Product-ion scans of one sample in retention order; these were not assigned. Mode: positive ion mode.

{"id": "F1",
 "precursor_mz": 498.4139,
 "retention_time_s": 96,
 "peaks": [[184.073,100],[480.335,80],[185.076,49],[186.077,41],[104.107,27],[105.110,10],[496.762,7],[315.280,6],[124.999,6],[86.097,5],[417.369,4],[463.379,4],[421.266,3]]}

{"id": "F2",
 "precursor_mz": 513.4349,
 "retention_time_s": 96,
 "peaks": [[328.205,100],[327.202,80],[496.401,39],[133.085,28],[89.059,15],[177.114,11],[478.399,9],[134.089,9],[460.385,6],[178.116,5],[239.150,4],[283.176,4],[221.135,4],[222.141,3],[442.371,3],[495.414,3],[233.173,3],[284.175,3],[90.066,2],[265.165,2],[240.158,2]]}

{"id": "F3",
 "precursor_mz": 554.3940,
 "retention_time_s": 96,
 "peaks": [[496.341,100],[554.395,14],[184.073,13],[478.330,8],[104.107,3]]}

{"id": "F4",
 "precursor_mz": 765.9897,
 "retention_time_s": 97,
 "peaks": [[518.322,100],[765.986,28],[459.249,24],[519.321,3],[104.109,2],[313.281,1]]}

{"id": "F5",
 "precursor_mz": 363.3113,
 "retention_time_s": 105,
 "peaks": [[195.124,100],[281.177,64],[346.023,44],[328.254,25],[133.086,24],[322.211,21],[89.062,15],[303.182,14],[278.223,13],[345.281,12],[256.953,12],[251.037,11],[149.021,10],[177.110,9],[59.064,8],[251.055,7],[292.200,6],[243.012,6],[213.123,5],[260.961,4],[258.028,4],[242.953,4],[310.248,4],[177.085,4],[346.258,3],[151.100,3],[149.138,3],[318.290,3],[121.010,3],[129.052,2],[115.123,2],[284.029,2]]}

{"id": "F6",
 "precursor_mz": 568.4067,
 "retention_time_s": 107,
 "peaks": [[510.355,100],[184.072,31],[568.410,22],[492.343,3],[509.262,3],[509.282,1],[533.431,1]]}

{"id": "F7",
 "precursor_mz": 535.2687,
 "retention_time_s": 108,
 "peaks": [[518.264,100],[255.156,29],[59.062,26],[119.086,18],[517.397,15],[476.231,11],[120.089,8],[435.171,6],[398.181,6],[500.388,6],[477.202,5],[476.284,5],[475.224,4],[104.108,4],[263.130,4],[221.152,3],[482.378,3],[518.375,3],[384.189,3],[264.133,3],[229.011,3],[105.071,3],[518.400,2],[329.290,2],[481.375,2],[134.069,2],[464.361,2],[133.064,2],[398.208,2],[482.360,2],[461.174,2],[450.146,2],[161.132,2]]}

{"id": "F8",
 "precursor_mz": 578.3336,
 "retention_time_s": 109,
 "peaks": [[578.338,100],[88.113,17],[520.337,7],[435.170,5],[560.474,4],[518.252,2],[561.392,2],[457.201,2],[491.243,2],[449.138,1],[433.151,1],[59.063,1],[518.307,1],[229.003,1],[283.259,1],[542.443,1],[147.118,1],[301.152,1],[561.326,1],[542.470,1],[537.368,1],[523.359,1],[123.115,1],[457.187,1],[561.250,1],[561.367,1],[298.275,1],[184.076,1],[457.227,1],[282.283,1],[543.387,1],[279.232,1],[300.283,1],[104.107,1],[561.288,1],[279.157,1]]}

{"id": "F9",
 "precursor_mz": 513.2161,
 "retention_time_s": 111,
 "peaks": [[457.153,100],[513.216,45],[250.984,4],[496.404,3],[393.181,2],[184.072,1],[186.077,1],[478.397,1]]}

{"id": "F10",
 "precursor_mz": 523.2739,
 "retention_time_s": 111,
 "peaks": [[184.073,100],[505.348,64],[185.076,28],[104.108,22],[105.110,6],[340.290,5],[59.062,5],[125.000,4],[521.691,4],[86.098,4],[505.426,3]]}

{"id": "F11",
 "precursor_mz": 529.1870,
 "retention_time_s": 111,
 "peaks": [[529.191,100],[473.129,72],[488.205,9],[470.297,5],[469.281,3],[59.062,2],[511.433,2],[220.065,2],[487.207,1],[409.171,1],[470.326,1],[512.412,1],[492.340,1],[492.358,1],[473.206,1],[416.214,1],[219.040,1],[340.302,1],[328.211,1]]}

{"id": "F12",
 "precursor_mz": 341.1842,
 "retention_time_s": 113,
 "peaks": [[341.187,100],[281.244,6],[228.096,4],[323.291,4],[245.223,3],[91.052,2],[281.044,2],[281.176,2],[217.198,2],[323.182,2],[323.272,2],[309.257,2],[167.146,2],[165.063,1],[291.237,1],[135.119,1],[229.034,1],[198.120,1],[197.122,1],[59.063,1],[149.130,1],[324.292,1],[309.241,1],[281.224,1],[119.089,1],[263.243,1]]}

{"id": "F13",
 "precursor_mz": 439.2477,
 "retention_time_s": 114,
 "peaks": [[319.194,100],[439.250,53],[379.218,21],[263.126,5],[135.080,5],[320.196,4],[207.101,3],[133.063,2],[305.177,2],[159.115,2],[394.371,2],[161.132,2],[404.328,2],[337.201,2],[422.356,2],[119.087,2],[376.336,2],[107.086,1],[177.129,1],[175.111,1],[421.316,1],[379.141,1],[133.099,1],[149.096,1],[422.329,1]]}

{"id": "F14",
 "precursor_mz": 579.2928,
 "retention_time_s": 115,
 "peaks": [[301.142,100],[579.299,61],[355.221,5],[59.063,4],[88.112,3],[435.184,1],[561.518,1],[561.492,1],[298.272,1]]}

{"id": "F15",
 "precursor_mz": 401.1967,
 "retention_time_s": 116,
 "peaks": [[401.197,100],[319.194,15],[383.312,7],[341.184,6],[312.305,3],[343.294,3],[88.117,2],[359.172,2],[341.099,2],[384.237,1],[341.091,1],[59.067,1],[341.203,1],[337.202,1],[240.230,1],[59.062,1],[59.073,1]]}

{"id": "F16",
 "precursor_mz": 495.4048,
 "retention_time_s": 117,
 "peaks": [[495.404,100],[477.396,81],[441.367,35],[459.384,30],[435.171,20],[393.366,16],[431.398,12],[459.405,12],[477.174,8],[423.367,6],[417.366,6],[333.282,6],[119.085,5],[477.234,5],[335.261,5],[229.005,4],[183.042,4],[299.236,4],[213.150,3],[319.267,3],[317.251,3],[361.310,3],[307.268,3],[375.366,3],[413.367,3],[177.121,3],[359.285,3],[135.118,3],[227.184,3],[347.291,3],[175.149,2],[327.315,2],[187.150,2],[478.379,2],[259.230,2],[459.355,2]]}

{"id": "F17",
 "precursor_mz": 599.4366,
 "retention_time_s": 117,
 "peaks": [[319.195,100],[59.062,39],[219.174,25],[512.362,19],[510.357,16],[470.226,13],[184.075,13],[526.298,9],[511.358,9],[564.496,9],[321.243,7],[321.208,6],[163.111,6],[582.448,5],[436.271,5],[436.248,5],[301.132,4],[533.332,4],[597.572,4],[545.497,4],[470.250,4],[582.353,3],[582.503,3],[581.460,3],[546.429,3],[539.326,3],[492.319,3]]}

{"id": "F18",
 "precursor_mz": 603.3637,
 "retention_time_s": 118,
 "peaks": [[325.212,100],[603.361,82],[301.135,14],[559.224,7],[532.328,6],[59.063,5],[473.256,4],[545.372,4],[301.154,4],[323.192,4],[568.435,3],[325.264,2],[586.353,2],[101.104,2],[532.360,1]]}

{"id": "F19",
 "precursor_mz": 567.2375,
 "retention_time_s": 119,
 "peaks": [[567.239,100],[59.063,13],[507.337,7],[532.440,4],[319.196,3],[509.374,3],[549.483,3],[526.260,3],[509.395,2],[532.344,2],[510.349,2],[549.435,2],[531.427,2],[465.183,1],[550.483,1],[289.218,1],[510.379,1],[504.424,1],[466.172,1],[550.294,1],[531.470,1],[514.435,1],[480.349,1],[549.447,1],[279.236,1]]}

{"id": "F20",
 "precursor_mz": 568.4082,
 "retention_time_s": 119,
 "peaks": [[510.357,100],[568.410,16],[184.074,10],[492.345,7],[104.107,2]]}

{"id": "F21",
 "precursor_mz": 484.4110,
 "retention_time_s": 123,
 "peaks": [[484.410,100],[285.181,18],[284.179,17],[467.385,15],[283.176,8],[133.086,5],[449.365,4],[89.060,3],[431.352,2],[134.089,2],[177.112,2],[178.116,2],[135.091,1],[90.064,1],[403.355,1],[179.118,1],[253.216,1],[235.205,1],[413.342,1],[207.174,1],[482.872,1],[240.152,1],[91.065,1]]}

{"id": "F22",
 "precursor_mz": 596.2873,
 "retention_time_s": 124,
 "peaks": [[596.291,100],[88.113,21],[578.487,15],[561.479,11],[560.478,5],[579.175,4],[318.121,4],[579.424,4],[536.324,3],[560.453,3],[184.071,3],[406.374,2],[436.345,2],[537.279,2],[104.106,2],[418.346,2],[543.477,2],[525.454,2],[317.114,1],[536.272,1],[392.365,1],[579.474,1],[560.500,1],[543.412,1],[536.297,1],[536.367,1],[185.126,1],[223.050,1],[317.134,1],[177.048,1],[561.529,1],[543.511,1],[464.392,1],[400.326,1],[88.075,1]]}

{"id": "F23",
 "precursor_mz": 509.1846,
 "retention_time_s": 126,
 "peaks": [[509.186,100],[453.127,22],[492.223,16],[223.053,9],[436.168,5],[397.060,4],[104.106,4],[379.095,4],[321.026,2],[184.072,2],[175.014,2],[380.091,2],[378.101,2],[147.118,2],[279.116,2],[321.040,2],[324.038,2],[271.207,2],[380.112,1],[185.074,1],[335.167,1],[147.018,1],[166.057,1],[125.000,1],[105.105,1],[159.079,1],[335.179,1],[323.051,1],[423.127,1],[215.145,1],[491.374,1],[435.137,1],[435.168,1],[435.147,1],[241.065,1],[88.112,1]]}

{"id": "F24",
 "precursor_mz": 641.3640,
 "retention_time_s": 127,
 "peaks": [[641.360,100],[111.091,43],[581.349,14],[153.143,5],[579.391,2],[581.386,2],[70.067,1],[578.498,1],[531.261,1],[132.140,1],[581.410,1],[133.061,1],[531.278,1]]}

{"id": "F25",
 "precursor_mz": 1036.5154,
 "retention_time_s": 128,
 "peaks": [[531.275,100],[548.301,49],[1036.515,46],[397.202,6],[411.183,3],[119.085,3],[547.269,3],[307.118,2],[263.126,1],[489.220,1]]}

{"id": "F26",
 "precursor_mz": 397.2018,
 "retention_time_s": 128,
 "peaks": [[397.203,100],[119.084,52],[263.126,22],[296.199,19],[135.079,6],[380.343,6],[133.065,5],[107.088,4],[295.195,4],[207.105,4],[91.056,3],[196.125,2],[101.023,2],[129.054,2],[111.047,2],[217.124,2],[295.205,2],[133.103,2],[157.103,1],[337.208,1],[379.319,1],[145.099,1],[175.015,1],[253.212,1],[208.117,1],[199.109,1],[314.207,1],[287.149,1],[156.093,1],[134.093,1],[105.069,1],[83.048,1],[171.120,1],[95.049,1],[161.093,1],[356.215,1]]}

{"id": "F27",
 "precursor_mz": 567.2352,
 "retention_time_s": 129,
 "peaks": [[567.239,100],[59.062,15],[549.445,7],[507.352,4],[549.425,4],[509.197,4],[507.178,2],[532.439,1],[531.426,1],[531.445,1],[509.401,1],[507.272,1],[495.409,1],[407.327,1],[505.209,1]]}

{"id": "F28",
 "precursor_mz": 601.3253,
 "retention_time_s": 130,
 "peaks": [[601.328,100],[71.062,13],[345.211,4],[583.473,1],[566.460,1],[599.579,1],[583.367,1],[415.259,1],[323.191,1],[541.332,1]]}

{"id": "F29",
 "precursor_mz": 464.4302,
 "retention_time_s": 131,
 "peaks": [[171.137,100],[292.302,78],[447.348,67],[464.435,55],[310.309,51],[446.302,45],[429.344,34],[88.113,27],[223.170,25],[411.325,25],[401.342,24],[390.277,15],[429.325,10],[446.369,9],[383.334,8],[462.869,7],[423.298,7],[205.158,6],[281.053,5],[447.226,5],[447.117,5],[187.147,4],[305.226,4],[345.227,4],[282.060,4],[303.176,4],[299.200,4],[163.146,3],[161.131,3],[198.056,3],[345.208,3],[145.105,3],[446.342,3],[224.062,3],[387.322,3],[93.068,3]]}

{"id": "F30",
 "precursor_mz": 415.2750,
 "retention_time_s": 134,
 "peaks": [[295.194,100],[355.218,24],[313.205,5],[119.086,5],[296.197,2],[373.228,1],[355.151,1]]}

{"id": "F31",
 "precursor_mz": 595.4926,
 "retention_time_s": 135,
 "peaks": [[595.487,100],[577.484,82],[559.471,36],[435.353,14],[405.375,12],[317.116,12],[391.365,10],[560.473,10],[279.233,10],[578.490,8],[535.310,7],[541.463,6],[577.430,6],[375.357,5],[535.458,5],[523.459,4],[560.495,4],[316.201,4],[447.386,4],[542.483,4],[535.362,4],[317.184,3],[263.234,3],[317.200,3],[399.336,3],[307.263,3],[277.210,3],[449.360,3],[417.333,3],[553.473,3],[139.114,3],[535.287,3],[421.361,3],[185.114,3],[559.441,2],[389.372,2]]}

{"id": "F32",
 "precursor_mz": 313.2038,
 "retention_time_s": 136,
 "peaks": [[295.194,100],[149.023,32],[91.055,28],[205.085,7],[239.069,3],[225.121,2],[281.249,2],[123.083,1],[56.967,1],[205.100,1],[263.238,1],[129.068,1]]}

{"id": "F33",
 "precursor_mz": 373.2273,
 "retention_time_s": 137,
 "peaks": [[295.194,100],[355.221,55],[246.228,16],[355.265,15],[338.272,14],[263.234,11],[356.321,10],[355.246,10],[264.241,9],[313.204,9],[59.062,9],[245.225,9],[320.296,8],[356.286,7],[324.264,7],[310.316,6],[236.249,6],[332.276,5],[313.231,5],[235.153,4],[123.115,4],[220.134,3],[338.303,2],[81.070,2],[313.031,2]]}

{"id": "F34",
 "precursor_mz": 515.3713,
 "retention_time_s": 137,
 "peaks": [[515.369,100],[265.178,21],[247.167,16],[273.184,14],[291.187,6],[480.420,2],[498.425,2],[462.392,2],[434.411,2],[411.186,2],[295.224,1],[444.395,1],[293.212,1],[59.063,1],[263.161,1],[455.157,1],[395.163,1],[453.192,1]]}

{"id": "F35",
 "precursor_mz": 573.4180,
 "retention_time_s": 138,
 "peaks": [[573.425,100],[453.187,11],[555.446,6],[513.333,6],[261.047,2],[457.357,2],[537.413,1],[513.213,1],[571.583,1],[541.383,1],[317.190,1],[537.433,1],[513.263,1],[513.309,1],[471.208,1],[290.149,1],[555.477,1],[137.119,1],[537.337,1],[537.458,1],[513.239,1]]}

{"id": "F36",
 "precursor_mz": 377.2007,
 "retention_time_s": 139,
 "peaks": [[295.195,100],[377.202,61],[336.228,16],[256.962,12],[261.048,9],[317.187,8],[317.018,3],[217.051,3],[342.204,2],[336.209,2],[317.229,2],[313.196,2],[291.201,2],[313.215,2],[294.267,2],[149.033,1]]}

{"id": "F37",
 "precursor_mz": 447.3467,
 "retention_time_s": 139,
 "peaks": [[447.344,100],[401.334,6],[59.065,6],[429.319,5],[429.347,5],[412.324,4],[163.012,1],[149.022,1],[406.188,1],[387.023,1]]}

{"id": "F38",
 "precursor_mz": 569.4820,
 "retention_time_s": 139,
 "peaks": [[511.355,100],[551.466,99],[534.470,69],[569.479,54],[533.454,50],[466.233,40],[184.072,38],[509.216,31],[509.278,28],[509.341,28],[551.373,26],[465.237,21],[509.241,18],[301.133,17],[497.441,15],[567.424,13],[498.445,12],[468.153,12],[552.460,10],[551.389,10],[59.064,8],[409.323,8],[125.052,8],[551.492,6],[133.085,6],[516.438,6],[516.460,6],[515.437,6],[219.177,6]]}

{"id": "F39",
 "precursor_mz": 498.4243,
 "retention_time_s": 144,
 "peaks": [[498.428,100],[285.182,21],[284.179,21],[481.404,16],[283.173,11],[133.085,5],[89.059,4],[462.409,3],[178.112,3],[372.976,3],[445.362,3],[445.382,3],[463.399,2],[134.088,2],[480.201,2],[135.089,1],[480.344,1],[184.073,1],[438.281,1],[239.153,1],[463.430,1],[199.169,1],[480.421,1],[321.204,1],[177.107,1],[444.387,1],[90.062,1],[378.128,1],[344.928,1],[195.126,1],[179.114,1],[274.186,1],[445.414,1],[417.353,1],[195.133,1],[403.369,1]]}

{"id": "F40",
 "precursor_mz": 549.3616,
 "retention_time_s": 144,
 "peaks": [[549.365,100],[532.280,62],[490.289,20],[119.085,11],[398.204,6],[489.303,5],[120.088,4],[489.275,4],[263.130,3],[133.065,3],[531.446,3],[412.176,2],[508.204,2],[104.105,2],[307.116,1],[513.434,1],[412.194,1],[308.120,1],[264.127,1],[489.224,1],[279.120,1],[397.195,1],[134.068,1],[280.123,1],[236.151,1],[531.270,1],[235.148,1],[105.108,1],[411.178,1],[264.142,1],[547.615,1]]}

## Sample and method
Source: Homo sapiens
Study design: Plasma from bariatric weight loss clinic patients with different glycemic status (normoglycemic, pre-diabetic, diabetic) and with or without neuropathy was profiled by untargeted metabolomics. The design allows comparing glycemic groups and neuropathy status.
Method: reversed-phase LC-MS positive mode QTOF
Clinical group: diabetic
Material: plasma
Neuropathy: present
Study: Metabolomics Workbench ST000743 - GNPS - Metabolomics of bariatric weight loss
